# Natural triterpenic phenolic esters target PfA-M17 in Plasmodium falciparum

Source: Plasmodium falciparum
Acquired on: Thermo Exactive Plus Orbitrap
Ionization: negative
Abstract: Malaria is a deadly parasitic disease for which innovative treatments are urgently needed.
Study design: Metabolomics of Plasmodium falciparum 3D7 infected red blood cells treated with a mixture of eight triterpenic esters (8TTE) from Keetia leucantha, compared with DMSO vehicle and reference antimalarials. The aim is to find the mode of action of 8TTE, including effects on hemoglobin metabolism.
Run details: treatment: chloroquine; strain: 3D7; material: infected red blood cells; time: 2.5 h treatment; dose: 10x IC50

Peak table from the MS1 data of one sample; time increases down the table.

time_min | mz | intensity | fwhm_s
18.31 | 284.150 | 1.3e6 | 10
18.31 | 285.181 | 9.9e5 | 6
18.31 | 401.301 | 7.6e5 | 5
18.31 | 353.280 | 6.6e5 | 8
18.31 | 489.353 | 6.6e5 | 5
18.31 | 484.374 | 6.2e5 | 4
18.32 | 455.348 | 2.0e6 | 4
18.32 | 421.306 | 1.9e6 | 6
18.32 | 301.212 | 1.7e6 | 19
18.32 | 483.343 | 1.4e6 | 5
18.32 | 487.338 | 1.3e6 | 5
18.32 | 412.269 | 1.1e6 | 4
18.32 | 357.311 | 7.9e5 | 8
18.32 | 506.358 | 6.2e5 | 6
18.33 | 467.311 | 2.3e6 | 7
18.33 | 484.338 | 2.0e6 | 4
18.33 | 526.421 | 7.5e5 | 5
18.33 | 482.359 | 6.8e5 | 5
18.34 | 451.317 | 5.8e6 | 5
18.34 | 468.307 | 2.9e6 | 5
18.34 | 482.322 | 2.4e6 | 3
18.35 | 469.291 | 1.7e6 | 3
18.35 | 536.369 | 1.0e6 | 6
18.35 | 294.170 | 9.6e5 | 8
18.35 | 277.131 | 8.7e5 | 4
18.35 | 386.327 | 8.6e5 | 7
18.35 | 454.280 | 8.2e5 | 7
18.35 | 543.364 | 8.1e5 | 20
18.35 | 537.353 | 7.1e5 | 8
18.35 | 550.385 | 6.6e5 | 4
18.35 | 337.285 | 6.5e5 | 6
18.36 | 298.165 | 3.9e6 | 5
18.36 | 438.285 | 1.8e6 | 4
18.36 | 452.312 | 8.2e5 | 6
18.36 | 293.186 | 6.6e5 | 5
18.36 | 493.327 | 5.8e5 | 20
18.37 | 352.248 | 2.5e6 | 5
18.37 | 468.116 | 1.4e6 | 7
18.37 | 332.222 | 7.8e5 | 5
18.37 | 283.154 | 7.3e5 | 12
18.37 | 340.248 | 5.9e5 | 4
18.38 | 251.176 | 2.0e6 | 6
18.38 | 313.118 | 6.4e5 | 6
18.38 | 383.254 | 5.8e5 | 5
18.39 | 440.301 | 8.7e5 | 5
18.40 | 266.139 | 2.7e6 | 5
18.40 | 311.197 | 2.7e6 | 6
18.40 | 296.222 | 1.6e6 | 6
18.40 | 937.238 | 1.3e6 | 7
18.40 | 459.295 | 6.0e5 | 4
18.41 | 437.301 | 5.5e6 | 10
18.41 | 456.296 | 1.3e6 | 8
18.41 | 509.322 | 8.3e5 | 6
18.41 | 556.358 | 5.7e5 | 6
18.43 | 528.353 | 3.0e6 | 4
18.43 | 481.327 | 1.3e6 | 13
18.45 | 523.337 | 2.4e6 | 5
18.45 | 595.395 | 1.4e6 | 4
18.45 | 612.421 | 5.8e5 | 7
18.45 | 268.191 | 5.7e6 | 7
18.45 | 334.178 | 2.0e6 | 5
18.45 | 541.384 | 1.3e6 | 5
18.45 | 553.384 | 6.3e5 | 6
18.45 | 567.400 | 6.3e5 | 5
18.46 | 527.369 | 1.4e6 | 7
18.46 | 262.121 | 7.4e5 | 6
18.46 | 404.226 | 6.6e5 | 6
18.47 | 598.441 | 6.7e5 | 5
18.48 | 367.295 | 4.8e6 | 10
18.48 | 428.312 | 1.7e6 | 12
18.48 | 526.384 | 1.1e6 | 9
18.48 | 359.290 | 1.1e6 | 8
18.48 | 557.379 | 1.1e6 | 5
18.48 | 335.210 | 7.1e5 | 7
18.49 | 397.306 | 3.6e6 | 7
18.49 | 270.243 | 1.8e6 | 24
18.49 | 453.369 | 9.3e5 | 10
18.50 | 298.274 | 5.5e6 | 5
18.50 | 469.363 | 9.5e5 | 13
18.50 | 360.292 | 7.5e5 | 6
18.51 | 294.243 | 7.1e5 | 7
18.51 | 250.180 | 5.9e5 | 10
18.52 | 368.243 | 8.9e5 | 8
18.52 | 485.322 | 7.8e5 | 7
18.52 | 318.191 | 6.4e5 | 6
18.54 | 444.295 | 9.2e5 | 5
18.55 | 356.207 | 5.4e6 | 5
18.55 | 425.337 | 1.9e6 | 6
18.55 | 315.264 | 1.4e6 | 6
18.55 | 285.181 | 1.1e6 | 6
18.55 | 438.285 | 1.1e6 | 4
18.55 | 319.215 | 9.0e5 | 6
18.55 | 313.119 | 8.4e5 | 7
18.56 | 510.389 | 1.7e6 | 7
18.56 | 331.238 | 6.6e5 | 5
18.57 | 370.259 | 2.9e6 | 6
18.57 | 442.316 | 8.8e5 | 6
18.57 | 382.306 | 5.9e5 | 7
18.58 | 573.406 | 4.4e6 | 4
18.58 | 511.374 | 3.0e6 | 5
18.58 | 395.290 | 2.9e6 | 10
18.58 | 567.472 | 2.8e6 | 6
18.58 | 581.415 | 2.2e6 | 6
18.58 | 565.421 | 2.0e6 | 4
18.58 | 525.389 | 1.8e6 | 4
18.58 | 539.369 | 1.6e6 | 6
18.58 | 345.238 | 1.2e6 | 17
18.58 | 572.410 | 1.2e6 | 4
18.58 | 583.467 | 8.3e5 | 6
18.58 | 253.168 | 6.4e5 | 5
18.58 | 498.343 | 5.7e5 | 6
18.59 | 284.149 | 2.1e6 | 5
18.59 | 510.342 | 6.5e5 | 7
18.60 | 492.332 | 1.4e6 | 7
18.60 | 330.191 | 2.5e6 | 10
18.60 | 567.436 | 1.9e6 | 5
18.61 | 266.175 | 3.4e6 | 11
18.61 | 523.374 | 3.3e6 | 4
18.61 | 655.489 | 7.0e5 | 4
18.62 | 401.337 | 9.2e5 | 11
18.62 | 331.223 | 6.7e5 | 20
18.64 | 312.217 | 3.6e6 | 6
18.64 | 362.218 | 2.0e6 | 12
18.64 | 376.233 | 1.3e6 | 13
18.65 | 529.348 | 1.9e6 | 7
18.65 | 269.186 | 1.6e6 | 6
18.66 | 329.244 | 5.6e6 | 6
18.66 | 328.176 | 1.9e6 | 12
18.66 | 346.240 | 1.9e6 | 6
18.66 | 299.197 | 1.2e6 | 8
18.66 | 526.337 | 5.9e5 | 4
18.67 | 353.048 | 2.5e6 | 4
18.67 | 294.207 | 2.0e6 | 4
18.67 | 267.160 | 1.7e6 | 7
18.67 | 291.171 | 1.5e6 | 4
18.67 | 566.452 | 1.2e6 | 6
18.67 | 352.189 | 1.0e6 | 6
18.67 | 345.279 | 9.2e5 | 6
18.67 | 338.173 | 9.1e5 | 6
18.67 | 310.165 | 9.0e5 | 15
18.67 | 497.395 | 7.3e5 | 5
18.67 | 610.188 | 7.0e5 | 7
18.67 | 422.290 | 6.2e5 | 3
18.68 | 314.196 | 5.1e6 | 7
18.68 | 284.186 | 4.8e6 | 8
18.68 | 306.134 | 3.9e6 | 4
18.68 | 346.276 | 3.9e6 | 7
18.68 | 497.431 | 1.8e6 | 4
18.68 | 439.317 | 1.2e6 | 5
18.68 | 264.160 | 1.1e6 | 5
18.68 | 427.353 | 8.0e5 | 6
18.68 | 353.280 | 7.1e5 | 12
18.68 | 472.660 | 7.1e5 | 6
18.68 | 280.155 | 6.4e5 | 11
18.69 | 328.285 | 4.9e6 | 4
18.69 | 456.296 | 2.2e6 | 4
18.69 | 441.332 | 1.3e6 | 4
18.69 | 305.186 | 1.2e6 | 6
18.69 | 413.301 | 1.2e6 | 6
18.69 | 531.400 | 1.1e6 | 4
18.69 | 292.155 | 7.9e5 | 6
18.69 | 309.181 | 7.3e5 | 4
18.69 | 264.136 | 6.7e5 | 6
18.69 | 524.369 | 6.2e5 | 13
18.69 | 290.177 | 5.8e5 | 4
18.70 | 531.436 | 3.4e6 | 4
18.70 | 475.338 | 2.1e6 | 4
18.70 | 451.353 | 2.0e6 | 10
18.70 | 325.212 | 1.4e6 | 11
18.70 | 474.354 | 1.1e6 | 5
18.70 | 545.379 | 6.6e5 | 6
18.70 | 589.478 | 6.2e5 | 3
18.70 | 374.254 | 6.2e5 | 7
18.71 | 334.223 | 3.5e6 | 6
18.71 | 310.201 | 2.9e6 | 5
18.71 | 350.233 | 9.8e5 | 4
18.71 | 434.311 | 7.7e5 | 4
18.71 | 251.176 | 6.9e5 | 6
18.71 | 536.369 | 6.0e5 | 8
18.72 | 312.181 | 4.5e6 | 10
18.72 | 294.218 | 1.1e6 | 4
18.72 | 453.332 | 9.7e5 | 5
18.72 | 515.369 | 8.1e5 | 5
18.72 | 556.395 | 6.2e5 | 5
18.72 | 410.254 | 5.8e5 | 4
18.73 | 253.144 | 2.5e6 | 4
18.73 | 467.311 | 2.2e6 | 5
18.73 | 470.322 | 2.1e6 | 4
18.73 | 541.384 | 1.0e6 | 8
18.73 | 521.358 | 1.0e6 | 7
18.73 | 346.184 | 8.8e5 | 6
18.74 | 481.327 | 4.2e6 | 4
18.74 | 252.160 | 1.9e6 | 25
18.74 | 304.176 | 1.8e6 | 6
18.74 | 557.379 | 1.8e6 | 6
18.74 | 580.468 | 1.1e6 | 7
18.74 | 390.285 | 1.0e6 | 4
18.74 | 484.338 | 8.4e5 | 7
18.74 | 464.312 | 8.2e5 | 3
18.74 | 551.369 | 7.7e5 | 8
18.74 | 357.275 | 2.6e6 | 6
18.74 | 303.191 | 7.2e5 | 11
18.75 | 537.353 | 4.7e6 | 4
18.75 | 519.342 | 2.5e6 | 4
18.75 | 297.170 | 1.8e6 | 5
18.75 | 358.203 | 1.7e6 | 9
18.75 | 579.400 | 1.2e6 | 7
18.75 | 369.311 | 8.4e5 | 11
18.76 | 346.222 | 4.6e6 | 6
18.76 | 330.228 | 2.8e6 | 7
18.76 | 498.353 | 9.8e5 | 5
18.76 | 595.395 | 9.7e5 | 7
18.76 | 341.207 | 9.5e5 | 8
18.76 | 565.384 | 7.3e5 | 8
18.76 | 599.390 | 6.7e5 | 6
18.76 | 592.395 | 6.1e5 | 6
18.76 | 594.410 | 5.9e5 | 6
18.77 | 575.368 | 2.5e6 | 4
18.77 | 613.405 | 1.9e6 | 5
18.77 | 554.379 | 1.8e6 | 6
18.77 | 505.327 | 9.0e5 | 6
18.77 | 577.384 | 7.8e5 | 6
18.77 | 266.212 | 6.1e5 | 7
18.78 | 258.170 | 3.6e6 | 6
18.78 | 257.186 | 2.9e6 | 6
18.78 | 402.210 | 1.5e6 | 6
18.78 | 538.385 | 1.1e6 | 8
18.78 | 290.197 | 1.0e6 | 7
18.78 | 636.494 | 9.0e5 | 6
18.79 | 467.108 | 5.1e6 | 7
18.79 | 339.300 | 2.9e6 | 8
18.79 | 596.426 | 1.2e6 | 6
18.79 | 366.227 | 9.3e5 | 8
18.79 | 314.152 | 9.0e5 | 6
18.79 | 293.163 | 8.3e5 | 5
18.79 | 401.214 | 7.7e5 | 7
18.79 | 610.404 | 7.6e5 | 6
18.79 | 468.343 | 5.8e5 | 9
18.80 | 301.212 | 4.4e6 | 6
18.80 | 935.222 | 3.6e6 | 7
18.80 | 271.202 | 9.9e5 | 18
18.80 | 373.139 | 9.4e5 | 5
18.80 | 329.288 | 7.9e5 | 6
18.80 | 277.168 | 7.8e5 | 4
18.82 | 370.222 | 1.5e6 | 6
18.82 | 318.227 | 8.5e5 | 5
18.82 | 299.149 | 5.7e5 | 8
18.83 | 420.274 | 1.5e6 | 5
18.84 | 383.290 | 1.7e6 | 5
18.85 | 441.332 | 2.4e6 | 6
18.85 | 452.301 | 9.6e5 | 4
18.85 | 382.259 | 8.3e5 | 5
18.85 | 396.274 | 6.5e5 | 6
18.85 | 283.238 | 5.9e5 | 7
18.86 | 352.248 | 5.2e6 | 6
18.86 | 424.306 | 4.2e6 | 6
18.86 | 354.264 | 2.9e6 | 6
18.86 | 368.243 | 2.8e6 | 5
18.86 | 422.290 | 2.1e6 | 5
18.86 | 329.207 | 1.9e6 | 6
18.86 | 426.321 | 1.9e6 | 6
18.86 | 400.306 | 1.5e6 | 4
18.86 | 319.215 | 1.2e6 | 7
18.86 | 438.285 | 1.0e6 | 5
18.86 | 437.301 | 1.0e6 | 7
18.86 | 566.452 | 1.0e6 | 8
18.86 | 440.301 | 9.9e5 | 8
18.86 | 255.171 | 9.8e5 | 7
18.86 | 428.300 | 9.5e5 | 6
18.86 | 471.306 | 8.4e5 | 5
18.86 | 342.191 | 8.0e5 | 19
18.86 | 510.390 | 7.5e5 | 6
18.86 | 356.280 | 7.4e5 | 13
18.86 | 411.322 | 6.1e5 | 9
18.87 | 305.172 | 1.6e6 | 5
18.87 | 360.292 | 1.3e6 | 5
18.87 | 439.353 | 1.1e6 | 7
18.87 | 398.290 | 7.5e5 | 6
18.87 | 398.254 | 7.3e5 | 6
18.88 | 298.165 | 4.2e6 | 12
18.88 | 375.277 | 2.6e6 | 10
18.88 | 394.295 | 9.1e5 | 5
18.89 | 442.316 | 5.3e6 | 5
18.89 | 439.316 | 2.6e6 | 5
18.89 | 408.274 | 1.9e6 | 4
18.89 | 479.384 | 1.8e6 | 5
18.89 | 368.279 | 1.1e6 | 4
18.89 | 301.220 | 1.8e6 | 6
18.89 | 317.207 | 1.2e6 | 6
18.89 | 281.186 | 1.2e6 | 7
18.89 | 336.194 | 9.3e5 | 8
18.90 | 409.306 | 1.6e6 | 4
18.90 | 293.186 | 1.5e6 | 6
18.91 | 383.254 | 3.9e6 | 6
18.91 | 373.262 | 1.7e6 | 6
18.91 | 254.212 | 1.1e6 | 5
18.91 | 599.426 | 8.6e5 | 5
18.92 | 342.300 | 5.4e6 | 6
18.92 | 327.228 | 5.1e6 | 6
18.92 | 352.189 | 4.6e6 | 4
18.92 | 291.184 | 3.1e6 | 12
18.92 | 297.170 | 1.6e6 | 5
18.93 | 282.170 | 3.9e6 | 21
18.93 | 267.207 | 1.6e6 | 5
18.93 | 544.367 | 6.9e5 | 6
18.94 | 410.290 | 4.1e6 | 5
18.94 | 255.207 | 4.0e6 | 13
18.94 | 304.168 | 3.5e6 | 10
18.94 | 384.274 | 1.4e6 | 10
18.94 | 482.359 | 1.1e6 | 8
18.94 | 617.196 | 9.0e5 | 7
18.94 | 469.363 | 8.5e5 | 8
18.94 | 551.405 | 6.2e5 | 5
18.94 | 267.171 | 6.1e5 | 10
18.95 | 495.343 | 2.4e6 | 6
18.95 | 306.165 | 1.1e6 | 6
18.95 | 324.181 | 7.2e5 | 12
18.95 | 266.212 | 6.5e5 | 7
18.95 | 304.212 | 6.5e5 | 6
18.96 | 308.259 | 2.9e6 | 5
18.97 | 385.270 | 5.3e6 | 7
18.97 | 338.269 | 3.5e6 | 4
18.97 | 384.238 | 2.4e6 | 6
18.97 | 412.306 | 1.3e6 | 4
18.97 | 279.159 | 5.9e5 | 5
18.98 | 264.196 | 2.4e6 | 7
18.98 | 299.197 | 8.0e5 | 9
18.98 | 386.290 | 6.4e5 | 10
18.99 | 511.374 | 4.6e6 | 7
18.99 | 368.316 | 1.5e6 | 5
18.99 | 559.395 | 9.2e5 | 5
18.99 | 527.405 | 7.9e5 | 9
18.99 | 346.239 | 6.3e5 | 9
19.00 | 334.249 | 1.6e6 | 5
19.00 | 389.244 | 1.0e6 | 6
19.00 | 569.379 | 8.0e5 | 7
19.00 | 380.207 | 7.6e5 | 6
19.01 | 542.416 | 2.4e6 | 5
19.01 | 313.165 | 2.3e6 | 6
19.01 | 498.390 | 1.8e6 | 7
19.01 | 627.421 | 6.0e5 | 6
19.02 | 328.285 | 3.8e6 | 6
19.02 | 329.243 | 3.2e6 | 6
19.02 | 335.210 | 3.1e6 | 8
19.02 | 610.442 | 1.8e6 | 4
19.02 | 469.327 | 1.7e6 | 7
19.02 | 525.389 | 1.0e6 | 8
19.02 | 348.199 | 1.0e6 | 7
19.02 | 489.353 | 7.5e5 | 7
19.03 | 935.222 | 3.9e6 | 7
19.03 | 539.369 | 1.9e6 | 9
19.03 | 278.152 | 1.5e6 | 5
19.03 | 537.353 | 1.4e6 | 6
19.03 | 415.280 | 1.4e6 | 8
19.03 | 416.226 | 1.1e6 | 5
19.03 | 557.379 | 9.6e5 | 7
19.03 | 593.416 | 8.9e5 | 7
19.03 | 499.374 | 6.5e5 | 8
19.03 | 372.219 | 4.7e6 | 5
19.03 | 294.170 | 2.8e6 | 8
19.03 | 346.178 | 2.5e6 | 4
19.03 | 319.214 | 2.0e6 | 4
19.03 | 566.416 | 1.7e6 | 6
19.03 | 304.193 | 1.1e6 | 7
19.03 | 371.222 | 1.0e6 | 5
19.03 | 250.217 | 9.7e5 | 4
19.03 | 459.343 | 7.5e5 | 5
19.04 | 341.243 | 5.6e6 | 6
19.04 | 467.108 | 2.3e6 | 8
19.04 | 281.223 | 2.2e6 | 6
19.04 | 543.400 | 6.2e5 | 8
19.04 | 611.426 | 5.9e5 | 6
19.05 | 381.275 | 2.2e6 | 6
19.05 | 357.275 | 2.2e6 | 7
19.05 | 285.217 | 1.6e6 | 26
19.05 | 315.180 | 1.0e6 | 6
19.05 | 591.400 | 8.2e5 | 10
19.05 | 595.431 | 6.6e5 | 9
19.06 | 623.498 | 9.1e5 | 4
19.06 | 555.472 | 7.2e5 | 8
19.07 | 374.307 | 3.6e6 | 5
19.07 | 332.243 | 2.0e6 | 5
19.07 | 346.259 | 1.7e6 | 6
19.07 | 581.379 | 1.4e6 | 6
19.07 | 344.207 | 9.1e5 | 58
19.07 | 373.311 | 8.9e5 | 5
19.07 | 623.389 | 8.8e5 | 7
19.07 | 555.363 | 7.7e5 | 9
19.07 | 320.199 | 7.0e5 | 8
19.07 | 581.488 | 5.9e5 | 4
19.07 | 395.327 | 5.9e5 | 5
19.09 | 471.343 | 1.9e6 | 10
19.09 | 341.196 | 1.8e6 | 5
19.09 | 273.170 | 1.0e6 | 6
19.09 | 568.394 | 5.7e5 | 14
19.10 | 344.243 | 4.8e6 | 8
19.10 | 541.457 | 1.4e6 | 4
19.10 | 472.660 | 7.2e5 | 6
19.10 | 605.416 | 7.0e5 | 5
19.10 | 385.233 | 6.2e5 | 22
